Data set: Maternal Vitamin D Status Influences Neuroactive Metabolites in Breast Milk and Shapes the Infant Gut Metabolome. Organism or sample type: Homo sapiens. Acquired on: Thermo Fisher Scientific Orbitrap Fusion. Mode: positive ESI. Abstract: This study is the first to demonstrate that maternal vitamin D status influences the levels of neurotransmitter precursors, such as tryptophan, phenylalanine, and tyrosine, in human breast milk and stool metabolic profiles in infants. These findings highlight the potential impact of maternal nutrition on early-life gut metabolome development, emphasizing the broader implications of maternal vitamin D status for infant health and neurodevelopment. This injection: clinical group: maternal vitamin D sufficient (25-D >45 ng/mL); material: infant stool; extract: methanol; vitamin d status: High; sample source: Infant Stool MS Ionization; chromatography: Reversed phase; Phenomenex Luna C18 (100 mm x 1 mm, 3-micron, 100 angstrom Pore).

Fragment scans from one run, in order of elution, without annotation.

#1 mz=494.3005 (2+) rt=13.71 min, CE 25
{102.0675, 21} {124.0803, 13} {133.0858, 100}
{133.6612, 10} {143.0740, 10} {153.2913, 10}
{167.8269, 10} {173.5475, 13} {177.1119, 47}
{191.6570, 11} {199.1254, 20} {202.0777, 33}
{206.0815, 15} {221.1386, 22} {227.4247, 11}
{238.6924, 11} {243.1522, 14} {365.1893, 12}
{494.3008, 18} {513.1329, 13} {791.4493, 12}
{910.0702, 16}

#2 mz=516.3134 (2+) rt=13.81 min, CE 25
{124.0805, 20} {133.0858, 100} {150.9323, 14}
{173.5475, 16} {177.1121, 65} {180.4042, 13}
{199.1257, 23} {199.9776, 12} {202.0777, 39}
{202.5538, 13} {221.1383, 24} {234.1333, 12}
{243.1511, 29} {244.5148, 12} {245.9349, 13}
{245.9819, 44} {263.9919, 16} {294.6766, 13}
{309.1899, 17} {358.1072, 26} {463.6004, 14}
{715.5187, 13}

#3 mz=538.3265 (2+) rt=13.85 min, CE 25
{124.0806, 16} {133.0858, 100} {155.0990, 14}
{173.5434, 14} {177.1121, 41} {199.1251, 32}
{202.0777, 24} {202.0938, 8} {221.1384, 39}
{232.5034, 10} {243.1519, 19} {358.7199, 9}
{403.1002, 9} {425.6631, 9} {462.1637, 10}
{462.7866, 9} {464.1698, 11} {551.3080, 10}
{573.5732, 11} {626.3781, 10} {666.1696, 9}
{853.3389, 9}

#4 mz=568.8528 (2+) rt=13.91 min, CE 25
{133.0858, 100} {141.8163, 10} {142.4196, 9}
{150.9297, 16} {150.9362, 15} {150.9424, 9}
{176.2143, 10} {177.1122, 49} {178.6508, 10}
{202.0777, 34} {202.0935, 12} {220.0802, 11}
{221.1386, 39} {231.3115, 10} {280.9170, 12}
{313.9693, 12} {462.6366, 12} {560.8526, 14}
{568.8534, 14} {600.6943, 12} {846.3320, 12}
{968.9690, 13}

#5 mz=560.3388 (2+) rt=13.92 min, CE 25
{124.0804, 16} {133.0858, 100} {146.0939, 11}
{155.0991, 14} {173.5275, 5} {173.5386, 7}
{173.5459, 18} {177.1121, 53} {192.8575, 5}
{199.1252, 38} {202.0777, 15} {221.1385, 34}
{239.1501, 5} {243.1516, 20} {265.1649, 20}
{271.9424, 5} {327.2023, 5} {352.2663, 5}
{357.1756, 6} {397.2440, 6} {493.6387, 6}
{560.3450, 11}

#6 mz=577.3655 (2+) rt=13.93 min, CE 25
{133.0858, 86} {150.9399, 16} {153.1155, 14}
{173.5442, 19} {177.1121, 53} {198.2846, 15}
{199.6270, 20} {202.0777, 37} {207.2160, 16}
{218.4230, 17} {221.1377, 21} {236.5281, 15}
{250.8066, 18} {283.1757, 18} {495.4421, 19}
{522.1196, 16} {568.8552, 100} {569.3552, 27}
{573.7751, 18} {577.3681, 70} {818.5576, 17}
{828.5134, 18}

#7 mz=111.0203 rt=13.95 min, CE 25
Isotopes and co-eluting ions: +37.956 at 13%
{69.0449, 2} {72.9371, 9} {77.9988, 27}
{87.0041, 100} {88.0042, 33} {90.9477, 15}
{96.0092, 7} {97.0095, 9} {108.9582, 7}

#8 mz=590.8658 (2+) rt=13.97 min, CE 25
{133.0858, 79} {142.9840, 6} {144.5248, 6}
{155.0988, 9} {172.6240, 5} {173.5439, 9}
{177.1121, 39} {190.2507, 6} {199.1252, 12}
{202.0777, 18} {204.3285, 7} {221.1384, 25}
{243.1510, 6} {259.3069, 8} {274.4688, 7}
{283.1757, 8} {343.1659, 100} {466.2340, 11}
{507.7217, 7} {582.8660, 11} {590.8666, 9}
{910.1930, 10}

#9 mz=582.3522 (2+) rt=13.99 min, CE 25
{117.0909, 7} {124.0805, 11} {131.0703, 7}
{133.0858, 100} {134.0891, 6} {146.0934, 8}
{155.0989, 9} {173.5433, 30} {177.1121, 66}
{199.1253, 36} {202.0777, 15} {221.1386, 41}
{243.6530, 7} {265.1654, 7} {298.6055, 6}
{323.8948, 6} {529.6930, 6} {582.3544, 20}
{612.4149, 6} {731.3566, 7} {864.5455, 8}
{910.2747, 8}

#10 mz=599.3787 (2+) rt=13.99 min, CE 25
{133.0858, 97} {150.9358, 17} {177.1120, 46}
{202.0777, 26} {221.1386, 31} {251.6660, 15}
{265.1656, 12} {341.7516, 12} {353.2167, 13}
{455.1799, 12} {486.5915, 11} {513.0135, 14}
{528.8599, 14} {590.8673, 73} {591.3683, 53}
{591.8733, 17} {599.3823, 100} {625.0921, 13}
{634.6235, 13} {793.2568, 16} {1007.6790, 13}
{1126.1658, 16}

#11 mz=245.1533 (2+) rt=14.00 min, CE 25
{85.0284, 100} {88.0394, 26} {94.0345, 23}
{94.1193, 28} {99.6602, 22} {109.7207, 26}
{135.9453, 33} {162.1127, 41} {173.5448, 68}
{179.7351, 24} {179.9716, 31} {202.0777, 61}
{221.9821, 28} {263.4504, 26} {275.6476, 24}
{312.2159, 31} {347.5178, 24} {368.2809, 46}
{402.2684, 44}

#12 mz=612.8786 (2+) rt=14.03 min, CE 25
{133.0858, 100} {137.8437, 7} {155.0992, 10}
{173.5410, 23} {173.5501, 22} {177.1121, 42}
{182.7787, 8} {199.1258, 12} {202.0777, 22}
{221.1385, 21} {229.6525, 11} {240.3085, 8}
{243.1512, 10} {252.2293, 8} {254.6361, 8}
{255.2914, 7} {283.1755, 15} {574.1874, 9}
{604.8796, 33} {605.3849, 16} {612.8799, 26}
{963.2989, 10}

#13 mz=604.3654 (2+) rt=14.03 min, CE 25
{117.0909, 6} {124.0805, 13} {131.0702, 7}
{133.0858, 100} {134.0892, 6} {146.0938, 8}
{150.9324, 4} {155.0989, 10} {168.1068, 7}
{175.0965, 8} {177.1121, 58} {199.1255, 20}
{202.0777, 6} {221.1384, 38} {243.1517, 15}
{265.1649, 12} {283.1752, 6} {309.1904, 5}
{353.2175, 5} {604.3721, 9} {811.4933, 5}
{855.5215, 4}

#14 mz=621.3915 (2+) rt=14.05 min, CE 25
{133.0858, 100} {173.5445, 19} {177.1121, 50}
{178.1152, 11} {199.1251, 12} {202.0777, 26}
{207.6388, 10} {207.6849, 9} {221.1381, 31}
{256.6242, 10} {287.0057, 10} {332.1631, 10}
{349.5077, 10} {604.8676, 15} {612.8818, 56}
{613.3832, 32} {613.8845, 14} {621.3943, 90}
{910.0810, 11} {920.5681, 11} {1132.3168, 11}
{1155.9695, 10}

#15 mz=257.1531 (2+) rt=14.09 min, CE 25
{81.0700, 27} {85.0285, 100} {88.0394, 38}
{95.0856, 31} {105.0699, 22} {107.0492, 22}
{109.1012, 19} {133.0648, 18} {144.1019, 17}
{147.5886, 46} {154.5965, 47} {161.6043, 39}
{162.1125, 99} {168.6121, 55} {175.6198, 14}
{270.1700, 15} {282.1702, 18} {284.1856, 15}
{296.1856, 20} {310.2015, 15} {392.2795, 15}
{426.2670, 32}

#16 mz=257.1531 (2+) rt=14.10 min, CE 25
{81.0700, 25} {85.0286, 100} {88.0395, 33}
{95.0857, 31} {105.0700, 16} {107.0493, 16}
{109.1014, 15} {133.0648, 17} {144.1019, 20}
{147.5887, 51} {154.5965, 54} {161.6043, 39}
{162.1125, 94} {168.6122, 50} {175.6198, 18}
{270.1700, 14} {282.1700, 16} {296.1856, 23}
{310.2014, 16} {324.2171, 16} {392.2790, 19}
{426.2672, 18}

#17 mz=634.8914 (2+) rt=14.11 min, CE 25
{131.0706, 8} {133.0858, 100} {134.0889, 7}
{155.0990, 9} {173.5464, 19} {175.0966, 6}
{177.1121, 43} {199.1256, 14} {202.0777, 16}
{214.8525, 7} {221.1387, 25} {229.6514, 8}
{241.6226, 6} {265.1652, 7} {343.4013, 7}
{634.8937, 9} {658.1788, 10} {747.5659, 7}
{820.1682, 7} {868.5898, 7} {968.1118, 7}
{1253.9198, 7}

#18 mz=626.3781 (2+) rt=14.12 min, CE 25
{117.0909, 7} {124.0805, 6} {131.0702, 7}
{133.0858, 100} {134.0891, 7} {146.0938, 8}
{155.0990, 16} {173.5402, 13} {173.5496, 16}
{175.0964, 8} {177.1121, 58} {177.6142, 7}
{199.1253, 29} {202.0777, 13} {221.1384, 50}
{221.6409, 7} {243.1514, 19} {243.6543, 7}
{283.1752, 6} {626.3796, 15} {667.1812, 6}
{1044.9355, 6}

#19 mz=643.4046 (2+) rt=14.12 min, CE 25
{131.0701, 10} {133.0858, 84} {150.9335, 8}
{150.9400, 7} {155.0990, 7} {173.5462, 9}
{177.1121, 33} {199.1252, 20} {202.0777, 14}
{214.9028, 6} {221.1386, 24} {238.4080, 7}
{243.6534, 6} {273.6783, 9} {313.3805, 7}
{327.2027, 8} {634.8945, 56} {635.3965, 44}
{635.8975, 18} {643.4075, 100} {655.1504, 7}
{680.4459, 8}

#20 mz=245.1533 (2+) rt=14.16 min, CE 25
{71.0855, 23} {81.0699, 22} {85.0284, 100}
{86.9900, 31} {88.0394, 55} {95.0492, 33}
{144.5668, 27} {162.1125, 57} {173.5453, 64}
{199.1519, 20} {202.0777, 42} {236.8140, 16}
{270.1692, 30} {276.2433, 29} {298.2017, 38}
{312.2170, 43} {313.2208, 21} {359.0433, 17}
{368.2796, 38} {369.2831, 20} {402.2677, 28}
{473.1474, 17}

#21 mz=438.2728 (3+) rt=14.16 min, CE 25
{124.0807, 13} {133.0858, 100} {146.0937, 8}
{150.9358, 10} {155.0987, 14} {164.1043, 7}
{173.5476, 7} {177.1121, 53} {199.1252, 23}
{202.0777, 20} {203.2426, 7} {205.1371, 7}
{217.4069, 7} {221.1381, 35} {231.1641, 7}
{243.1510, 20} {255.5338, 7} {263.1356, 8}
{471.7246, 7} {560.7421, 8} {794.6821, 8}
{1302.3424, 8}

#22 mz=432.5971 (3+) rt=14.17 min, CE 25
{124.0806, 17} {133.0858, 100} {134.0892, 7}
{146.0937, 9} {155.0990, 18} {155.6010, 4}
{164.1046, 4} {173.5424, 8} {173.5499, 5}
{175.0964, 4} {177.1121, 59} {199.1251, 20}
{202.0777, 10} {221.1386, 23} {229.0021, 4}
{243.1511, 6} {265.1652, 6} {283.1751, 7}
{415.2560, 9} {455.9970, 5} {787.9692, 4}
{1041.2549, 5}

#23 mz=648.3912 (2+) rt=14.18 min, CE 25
{117.0910, 6} {124.0805, 12} {131.0701, 7}
{133.0858, 100} {134.0891, 6} {155.0992, 10}
{173.5449, 8} {175.0966, 6} {177.1121, 55}
{178.1154, 5} {199.1254, 24} {202.0777, 10}
{221.1384, 28} {221.6401, 6} {243.1518, 21}
{243.6530, 5} {265.1645, 11} {265.6670, 5}
{283.1755, 8} {332.0302, 4} {648.3966, 10}
{852.0599, 4}

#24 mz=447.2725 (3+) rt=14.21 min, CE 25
{124.0805, 21} {131.0704, 5} {133.0858, 100}
{134.0893, 5} {146.0937, 8} {146.5956, 4}
{149.0232, 7} {155.0989, 14} {164.1044, 5}
{168.1067, 5} {173.5478, 7} {175.0963, 4}
{177.1121, 53} {199.1252, 23} {202.0777, 6}
{221.1385, 27} {243.1516, 7} {265.1656, 5}
{283.1750, 8} {503.3086, 4} {547.3326, 4}
{635.3857, 4}

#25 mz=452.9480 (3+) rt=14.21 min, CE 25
{124.0804, 13} {133.0858, 100} {146.0938, 11}
{155.0988, 15} {173.5474, 5} {175.0965, 6}
{177.1121, 57} {199.1252, 26} {202.0777, 9}
{221.1385, 34} {243.1515, 15} {265.1643, 7}
{283.1754, 8} {327.2020, 5} {353.2185, 8}
{425.2386, 5} {547.3320, 6} {591.3609, 8}
{635.3849, 8} {679.4128, 5} {740.4665, 5}
{767.4598, 6}

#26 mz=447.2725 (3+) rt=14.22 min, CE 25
{124.0805, 15} {131.0701, 5} {133.0858, 100}
{134.0891, 6} {146.0935, 7} {149.0232, 4}
{155.0990, 20} {155.6006, 4} {164.1044, 4}
{168.1067, 5} {173.5490, 7} {175.0965, 5}
{177.1121, 52} {199.1253, 28} {199.6269, 5}
{202.0777, 5} {221.1387, 18} {221.6402, 7}
{239.1489, 5} {243.1515, 4} {283.1752, 7}
{635.3845, 4}

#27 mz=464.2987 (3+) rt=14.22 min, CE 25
{133.0858, 100} {150.9292, 16} {150.9356, 18}
{173.5447, 15} {177.1122, 52} {199.1255, 17}
{202.0777, 27} {221.1385, 38} {243.1527, 14}
{267.4771, 14} {329.5425, 14} {340.0854, 16}
{365.6883, 14} {395.6148, 17} {451.9113, 15}
{452.9497, 35} {453.2859, 17} {453.6166, 18}
{458.6262, 25} {601.1465, 14} {1331.8429, 17}
{1340.2183, 16}

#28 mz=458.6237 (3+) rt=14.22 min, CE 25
{124.0808, 10} {133.0859, 100} {158.0643, 9}
{160.2952, 10} {173.5461, 32} {177.1122, 51}
{199.1254, 29} {202.0777, 22} {221.1386, 39}
{229.6514, 10} {237.1325, 10} {243.1523, 16}
{265.1646, 15} {390.0872, 17} {418.0838, 17}
{441.2703, 17} {452.9515, 22} {511.9309, 11}
{517.1609, 11} {626.1353, 13} {632.1332, 12}
{665.9232, 17}

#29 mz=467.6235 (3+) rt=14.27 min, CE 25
{124.0804, 18} {133.0858, 100} {134.0892, 7}
{146.0937, 9} {150.9319, 5} {150.9380, 5}
{155.0990, 17} {177.1121, 70} {177.6140, 5}
{199.1253, 33} {199.6269, 9} {202.0777, 10}
{221.1386, 39} {221.6399, 10} {243.1519, 14}
{243.6533, 4} {265.1651, 8} {270.8394, 5}
{283.1750, 8} {309.1913, 7} {353.2178, 5}
{1152.6090, 5}

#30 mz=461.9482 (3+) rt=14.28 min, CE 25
{124.0806, 26} {131.0703, 4} {133.0859, 100}
{133.5879, 3} {134.0892, 4} {146.0938, 9}
{155.0991, 20} {164.1041, 4} {168.1068, 5}
{175.0965, 3} {177.1122, 64} {177.6138, 5}
{199.1252, 21} {199.6270, 4} {202.0777, 5}
{221.1384, 28} {221.6401, 5} {239.1491, 6}
{243.1515, 9} {265.1647, 7} {283.1748, 7}
{309.1911, 4}

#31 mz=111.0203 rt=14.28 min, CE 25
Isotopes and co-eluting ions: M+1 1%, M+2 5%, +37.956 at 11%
{69.0449, 3} {72.9371, 14} {77.9988, 31}
{78.9990, 2} {87.0040, 100} {88.0042, 46}
{90.9477, 19} {96.0094, 7} {97.0095, 14}
{99.9479, 3} {108.9583, 7}

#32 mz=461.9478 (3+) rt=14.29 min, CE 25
{124.0805, 19} {124.5820, 5} {131.0702, 7}
{133.0858, 100} {134.0891, 8} {146.0936, 12}
{155.0989, 16} {155.6005, 5} {177.1121, 52}
{177.6137, 5} {178.1151, 5} {199.1252, 27}
{199.6269, 8} {202.0777, 5} {221.1384, 24}
{221.6395, 4} {239.1488, 4} {243.1515, 6}
{265.1644, 6} {283.1754, 7} {309.1913, 5}
{679.4091, 5}

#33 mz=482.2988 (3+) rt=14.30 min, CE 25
{124.0805, 12} {131.0702, 5} {133.0858, 100}
{134.0891, 6} {146.0935, 9} {155.0989, 17}
{173.5415, 5} {177.1121, 58} {199.1253, 22}
{199.6269, 5} {221.1385, 42} {221.6399, 5}
{238.0892, 7} {243.1517, 17} {243.6530, 5}
{265.1650, 12} {283.1753, 10} {309.1915, 8}
{353.2173, 5} {591.3613, 6} {635.3876, 5}
{701.9526, 5}

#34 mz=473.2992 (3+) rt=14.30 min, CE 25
{124.0803, 13} {133.0858, 100} {150.9376, 16}
{177.1119, 50} {180.4526, 11} {199.1254, 18}
{202.0777, 28} {210.0882, 10} {213.8118, 11}
{221.1386, 39} {243.1514, 17} {243.6539, 14}
{244.6692, 10} {382.2215, 11} {409.0902, 12}
{467.5408, 13} {467.6255, 32} {625.7379, 13}
{687.4370, 13} {687.9351, 18} {797.7678, 14}
{869.3748, 11}

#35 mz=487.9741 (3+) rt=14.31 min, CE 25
{133.0858, 100} {155.0991, 12} {175.0966, 9}
{177.1120, 53} {199.1251, 13} {202.0777, 16}
{221.1383, 35} {229.6516, 7} {243.1516, 17}
{245.9819, 11} {265.1650, 7} {283.1756, 7}
{331.0190, 6} {482.2978, 14} {662.4033, 8}
{700.9337, 12} {701.4356, 16} {701.9424, 7}
{709.4475, 15} {709.9503, 29} {710.4467, 11}
{725.8112, 6}

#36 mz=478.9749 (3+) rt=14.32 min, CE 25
{124.0807, 16} {133.0858, 100} {173.5472, 22}
{177.1121, 61} {198.9054, 12} {199.1254, 16}
{202.0777, 36} {204.0713, 12} {221.1384, 39}
{243.1518, 21} {291.2955, 13} {375.5284, 13}
{383.5413, 16} {389.1804, 16} {454.2510, 12}
{467.6261, 21} {473.2984, 21} {473.6338, 14}
{473.9701, 23} {521.8425, 14} {589.7452, 14}
{1207.3898, 19}

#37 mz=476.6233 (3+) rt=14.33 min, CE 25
{124.0805, 18} {131.0701, 5} {133.0858, 100}
{134.0891, 7} {146.0936, 8} {155.0989, 19}
{155.6006, 4} {164.1042, 6} {168.1068, 7}
{173.5484, 4} {177.1121, 64} {177.6139, 5}
{178.1153, 5} {199.1253, 28} {199.6270, 4}
{221.1384, 30} {221.6401, 5} {239.1496, 4}
{243.1517, 8} {265.1650, 5} {283.1755, 10}
{459.2810, 4}

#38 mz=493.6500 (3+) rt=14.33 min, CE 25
{133.0858, 100} {150.9357, 10} {173.5430, 11}
{175.0961, 9} {177.1121, 47} {199.1254, 16}
{202.0777, 15} {221.1384, 32} {243.1510, 12}
{265.1650, 15} {360.3251, 9} {477.1802, 10}
{482.3013, 33} {482.6340, 17} {482.9699, 21}
{487.9763, 32} {488.3114, 22} {488.6441, 29}
{493.6494, 9} {590.8669, 12} {804.2395, 9}
{983.5170, 10}

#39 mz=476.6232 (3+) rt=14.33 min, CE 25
{124.0806, 20} {131.0702, 5} {133.0859, 100}
{134.0893, 7} {146.0938, 13} {155.0991, 21}
{168.1070, 5} {175.0962, 5} {177.1122, 62}
{177.6140, 5} {178.1154, 5} {199.1253, 24}
{199.6270, 7} {221.1385, 33} {221.6401, 7}
{239.1489, 4} {243.1514, 9} {283.1748, 7}
{415.2539, 3} {591.3581, 3} {635.3835, 4}
{679.4123, 3}

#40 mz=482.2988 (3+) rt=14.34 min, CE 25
{124.0804, 18} {131.0702, 5} {133.0858, 100}
{134.0892, 4} {146.0937, 8} {155.0990, 16}
{177.1121, 67} {178.1155, 4} {199.1253, 31}
{199.6277, 7} {202.0777, 8} {221.1385, 38}
{221.6404, 9} {238.0896, 4} {243.1514, 12}
{243.6539, 4} {251.6649, 6} {265.1644, 8}
{283.1756, 9} {287.1776, 4} {309.1914, 7}
{701.4487, 5}

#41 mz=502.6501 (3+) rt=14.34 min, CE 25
{131.0701, 7} {133.0858, 100} {155.0991, 9}
{177.1122, 52} {199.1253, 19} {202.0777, 8}
{221.1384, 43} {221.6400, 9} {229.6524, 8}
{239.1500, 8} {243.1512, 14} {243.6537, 7}
{251.6647, 10} {265.1649, 6} {283.1751, 8}
{497.3094, 7} {497.6463, 9} {722.9487, 21}
{723.4496, 24} {731.4613, 38} {731.9629, 46}
{732.4644, 10}

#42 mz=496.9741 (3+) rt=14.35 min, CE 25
{131.0701, 6} {133.0858, 100} {134.0891, 7}
{146.0936, 7} {155.0989, 17} {173.5409, 7}
{175.0965, 7} {177.1121, 72} {199.1252, 41}
{199.6269, 6} {221.1385, 47} {221.6401, 9}
{243.1516, 21} {243.6533, 7} {251.6647, 6}
{265.1649, 7} {283.1758, 9} {591.3572, 5}
{635.3891, 6} {679.4103, 6} {714.9472, 6}
{723.4608, 21}

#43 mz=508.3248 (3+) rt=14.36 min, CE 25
{131.0702, 9} {133.0858, 100} {146.0936, 9}
{150.9353, 13} {155.0988, 16} {173.5439, 10}
{177.1122, 64} {177.6139, 10} {199.1253, 42}
{202.0777, 14} {208.1293, 9} {221.1384, 37}
{243.1515, 17} {243.6535, 10} {265.1643, 11}
{488.3105, 12} {496.9770, 37} {502.6526, 38}
{502.9864, 42} {503.3201, 31} {635.9034, 9}
{1127.2354, 9}

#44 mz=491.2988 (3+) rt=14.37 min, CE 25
{131.0703, 4} {133.0859, 100} {134.0893, 7}
{146.0937, 10} {155.0990, 19} {164.1043, 5}
{168.1069, 7} {173.5440, 4} {175.0965, 4}
{177.1122, 65} {177.6141, 5} {178.1153, 5}
{199.1253, 29} {199.6270, 5} {221.1384, 35}
{221.6402, 4} {243.1516, 9} {265.1645, 6}
{283.1751, 8} {327.2012, 4} {679.4088, 4}
{723.4372, 4}

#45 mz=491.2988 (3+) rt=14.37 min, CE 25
{131.0702, 4} {133.0858, 100} {134.0892, 7}
{146.0937, 10} {155.0990, 21} {155.6008, 4}
{164.1044, 5} {168.1068, 5} {175.0965, 5}
{177.1121, 57} {177.6138, 8} {178.1152, 5}
{199.1253, 24} {199.6270, 5} {221.1384, 28}
{221.6400, 4} {222.1413, 3} {243.1515, 7}
{243.6535, 3} {265.1649, 3} {283.1749, 6}
{635.3793, 3}

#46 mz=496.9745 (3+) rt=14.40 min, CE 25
{131.0701, 6} {133.0858, 100} {134.0892, 7}
{146.0936, 7} {155.0988, 13} {168.1071, 7}
{173.5474, 5} {175.0962, 5} {177.1121, 58}
{178.1156, 6} {199.1253, 27} {199.6266, 5}
{202.0777, 7} {221.1385, 40} {221.6399, 6}
{239.1500, 5} {243.1515, 10} {256.1650, 6}
{265.1646, 9} {283.1752, 7} {309.1909, 5}
{723.4460, 5}

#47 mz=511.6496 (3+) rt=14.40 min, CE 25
{131.0703, 5} {133.0858, 100} {134.0891, 5}
{146.0937, 10} {155.0989, 11} {164.1042, 5}
{173.5472, 8} {175.0964, 6} {177.1121, 57}
{199.1252, 27} {199.6268, 5} {221.1384, 42}
{221.6401, 10} {229.6516, 7} {243.1517, 16}
{243.6541, 6} {256.1652, 5} {265.1649, 10}
{283.1754, 7} {309.1918, 5} {745.4739, 10}
{745.9814, 6}

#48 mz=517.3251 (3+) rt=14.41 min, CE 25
{133.0858, 100} {150.9325, 6} {155.0989, 14}
{177.1121, 49} {199.1252, 22} {202.0777, 7}
{207.6383, 10} {221.1384, 35} {229.6516, 15}
{243.1517, 11} {256.1643, 6} {265.1650, 16}
{353.2166, 8} {511.6524, 18} {517.3258, 7}
{645.3578, 10} {696.4341, 6} {744.9608, 18}
{745.4609, 10} {753.4741, 48} {753.9761, 32}
{754.4769, 30}

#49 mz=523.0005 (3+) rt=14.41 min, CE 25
{133.0857, 100} {155.0987, 10} {173.5478, 10}
{175.0966, 10} {177.1121, 56} {199.1252, 31}
{202.0777, 9} {207.6388, 8} {221.1383, 41}
{221.6400, 10} {229.6519, 11} {243.1519, 25}
{251.6648, 14} {511.6524, 27} {511.9858, 34}
{512.3198, 16} {517.3267, 34} {517.6613, 62}
{517.9965, 34} {518.3301, 17} {523.0028, 13}
{643.4070, 10}

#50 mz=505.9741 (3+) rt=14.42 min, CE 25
{131.0702, 5} {133.0858, 100} {134.0892, 6}
{146.0936, 9} {155.0990, 24} {164.1044, 4}
{168.1068, 6} {175.0964, 6} {177.1121, 70}
{177.6140, 6} {178.1152, 5} {199.1252, 36}
{199.6269, 11} {221.1384, 43} {221.6403, 6}
{239.1489, 4} {243.1516, 16} {265.1644, 8}
{283.1753, 9} {327.2019, 4} {679.4111, 4}
{723.4376, 4}

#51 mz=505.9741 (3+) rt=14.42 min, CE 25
{131.0703, 4} {133.0858, 100} {134.0892, 8}
{146.0937, 11} {155.0990, 23} {155.6007, 4}
{164.1042, 5} {168.1067, 6} {175.0964, 7}
{177.1121, 64} {177.6141, 6} {178.1154, 6}
{199.1253, 30} {199.6271, 8} {221.1384, 39}
{221.6402, 9} {243.1519, 10} {243.6535, 6}
{265.1646, 7} {283.1750, 8} {309.1915, 5}
{635.3875, 4}

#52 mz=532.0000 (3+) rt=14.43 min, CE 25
{133.0858, 100} {146.0937, 9} {155.0989, 17}
{173.5393, 7} {173.5476, 12} {177.1120, 61}
{199.1253, 25} {199.6275, 7} {202.0777, 10}
{207.6381, 6} {221.1384, 45} {221.6405, 7}
{229.6519, 13} {243.1516, 12} {251.6640, 6}
{265.1651, 8} {283.1743, 6} {309.1914, 7}
{353.2160, 7} {526.3262, 8} {526.6625, 16}
{533.6539, 9}

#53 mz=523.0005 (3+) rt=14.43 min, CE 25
{133.0858, 100} {146.0935, 12} {155.0988, 17}
{173.5437, 9} {177.1120, 68} {182.0586, 14}
{199.1250, 22} {202.0777, 11} {221.1386, 33}
{226.0849, 10} {229.6517, 14} {243.1520, 14}
{251.6647, 13} {511.6504, 19} {511.9858, 44}
{512.3189, 15} {513.3051, 10} {517.3278, 29}
{517.6614, 41} {517.9952, 12} {518.9786, 18}
{789.4461, 8}

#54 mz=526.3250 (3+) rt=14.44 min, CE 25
{133.0858, 100} {146.0936, 9} {155.0989, 15}
{168.1067, 5} {175.0964, 6} {177.1121, 63}
{178.1154, 6} {199.1253, 31} {221.1384, 42}
{221.6403, 7} {229.6520, 9} {243.1516, 19}
{265.1647, 10} {283.1756, 9} {327.2023, 6}
{353.2177, 6} {526.3277, 7} {635.3907, 5}
{679.4158, 5} {723.4366, 5} {767.4865, 12}
{767.9908, 10}

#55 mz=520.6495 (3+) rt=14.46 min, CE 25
{131.0702, 6} {133.0858, 100} {134.0893, 6}
{146.0936, 12} {155.0990, 19} {164.1042, 5}
{168.1068, 8} {175.0965, 6} {177.1121, 67}
{177.6138, 6} {178.1152, 5} {199.1252, 39}
{199.6269, 11} {221.1384, 37} {221.6401, 11}
{239.1493, 5} {243.1516, 14} {243.6531, 5}
{265.1646, 10} {283.1751, 9} {371.2279, 4}
{635.3840, 4}

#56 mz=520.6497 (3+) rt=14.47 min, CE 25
{131.0702, 6} {133.0859, 100} {134.0892, 6}
{146.0937, 14} {155.0990, 26} {155.6008, 3}
{164.1043, 6} {168.1069, 5} {175.0965, 6}
{177.1121, 65} {177.6137, 7} {178.1154, 5}
{199.1252, 34} {199.6269, 8} {221.1384, 40}
{221.6400, 6} {243.1516, 15} {243.6534, 3}
{265.1647, 12} {283.1753, 6} {309.1909, 4}
{397.2448, 3}

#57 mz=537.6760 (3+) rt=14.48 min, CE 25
{155.0989, 29} {173.5466, 46} {177.1121, 100}
{178.1156, 16} {182.0587, 14} {199.1252, 37}
{202.0777, 23} {221.1385, 63} {221.6402, 18}
{243.1517, 23} {251.6649, 22} {265.1642, 20}
{283.1743, 20} {483.3572, 22} {526.3292, 30}
{526.6617, 56} {526.9969, 40} {532.0023, 68}
{532.3376, 97} {532.6716, 65} {533.0077, 15}
{537.6783, 18}

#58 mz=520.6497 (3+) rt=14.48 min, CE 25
{131.0703, 6} {133.0858, 100} {134.0892, 5}
{146.0937, 11} {155.0990, 18} {155.6008, 4}
{164.1044, 5} {168.1069, 7} {175.0964, 5}
{177.1122, 68} {177.6138, 7} {178.1154, 4}
{199.1253, 32} {199.6270, 9} {221.1384, 39}
{221.6402, 8} {243.1516, 15} {243.6535, 5}
{265.1646, 6} {283.1754, 7} {299.0621, 5}
{679.4113, 4}

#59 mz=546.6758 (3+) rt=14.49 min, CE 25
{146.0934, 12} {155.0989, 25} {173.5395, 14}
{173.5478, 28} {177.1121, 100} {199.1252, 54}
{199.6268, 12} {202.0777, 19} {207.6385, 17}
{219.1226, 11} {221.1384, 81} {221.6402, 19}
{229.6516, 27} {243.1515, 38} {251.6650, 22}
{265.1644, 11} {353.2169, 14} {541.0027, 19}
{541.3412, 18} {541.6770, 32} {542.0103, 16}
{546.6776, 23}

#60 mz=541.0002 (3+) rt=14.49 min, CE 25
{146.0936, 12} {155.0989, 23} {168.1069, 9}
{175.0963, 7} {177.1121, 100} {178.1155, 8}
{199.1252, 37} {199.6273, 11} {221.1385, 53}
{221.6401, 10} {239.1489, 6} {243.1517, 22}
{265.1647, 12} {273.6782, 7} {283.1760, 10}
{309.1911, 11} {500.9565, 6} {541.0045, 7}
{679.4174, 6} {789.5012, 17} {790.0039, 15}
{790.5074, 12}

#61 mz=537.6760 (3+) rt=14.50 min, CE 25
{144.0768, 16} {177.1121, 93} {199.1253, 27}
{199.6270, 19} {202.0777, 23} {204.0715, 18}
{221.1383, 60} {229.6519, 16} {243.1516, 30}
{265.1646, 14} {526.3268, 25} {526.6617, 39}
{526.9955, 17} {532.0021, 65} {532.3375, 100}
{532.6702, 27} {533.0043, 22} {533.3024, 11}
{533.6523, 15} {537.6785, 27} {539.3279, 31}
{591.3610, 11}

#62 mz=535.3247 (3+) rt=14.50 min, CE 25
{133.0859, 100} {134.0892, 6} {146.0938, 9}
{155.0991, 19} {164.1043, 4} {168.1069, 7}
{173.5448, 4} {175.0965, 5} {177.1122, 63}
{177.6138, 6} {178.1154, 4} {199.1253, 37}
{199.6270, 8} {221.1384, 40} {221.6402, 7}
{239.1489, 4} {243.1516, 15} {243.6532, 4}
{265.1647, 8} {283.1753, 8} {309.1912, 5}
{679.4100, 5}

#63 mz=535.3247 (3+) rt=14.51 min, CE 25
{134.0893, 10} {146.0937, 22} {155.0990, 40}
{155.6008, 9} {164.1042, 10} {168.1068, 12}
{175.0964, 7} {177.1121, 100} {177.6139, 11}
{178.1155, 7} {199.1253, 61} {199.6269, 15}
{221.1384, 72} {221.6401, 13} {239.1490, 7}
{243.1516, 21} {243.6532, 9} {265.1649, 12}
{283.1755, 13} {309.1907, 8} {537.3909, 18}
{679.4124, 8}
